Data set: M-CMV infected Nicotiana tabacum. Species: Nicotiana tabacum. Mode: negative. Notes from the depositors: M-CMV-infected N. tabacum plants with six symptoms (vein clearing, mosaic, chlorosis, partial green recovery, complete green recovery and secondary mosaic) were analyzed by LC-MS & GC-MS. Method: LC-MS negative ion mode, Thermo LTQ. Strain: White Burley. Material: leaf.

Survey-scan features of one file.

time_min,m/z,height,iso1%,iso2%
1.07,151.0,3.3e5,6,5
1.07,208.9,1.7e4,22,22
1.07,343.1,1.2e4,29,25
1.07,268.8,5.1e3,15,-
1.16,330.0,1.4e4,17,5
1.17,246.9,2.9e4,9,-
1.17,123.0,9.9e3,-,-
1.17,203.1,6.0e3,11,-
1.18,218.0,1.0e5,10,6
1.18,309.1,1.7e4,16,5
1.19,170.0,5.6e3,-,-
1.21,168.0,2.7e4,11,-
1.22,187.1,6.7e3,-,-
1.26,244.0,1.1e4,12,7
1.29,297.1,7.3e3,12,-
1.32,329.0,7.0e3,23,8
1.37,243.0,1.0e5,11,3
1.37,315.0,6.9e3,13,-
1.37,487.0,5.1e3,-,-
1.37,306.1,2.7e4,20,7
1.37,279.0,8.0e3,13,-
1.37,111.1,7.8e3,-,-
1.38,377.1,9.1e3,22,6
1.39,133.0,5.3e5,6,-
1.39,190.9,8.1e3,-,-
1.40,130.2,1.4e4,-,-
1.41,341.1,7.6e3,20,-
1.41,90.4,5.6e3,-,-
1.42,218.0,4.8e4,11,-
1.43,237.0,1.2e4,11,-
1.45,242.9,5.5e4,10,6
1.45,346.1,3.7e4,14,2
1.57,385.1,1.4e4,-,-
1.57,138.0,6.3e3,-,-
1.59,282.1,2.9e4,-,-
1.60,134.0,1.8e5,10,-
1.60,197.0,3.9e4,7,-
1.60,293.1,7.9e3,14,-
1.60,180.0,5.1e3,-,-
1.61,261.0,6.0e3,20,-
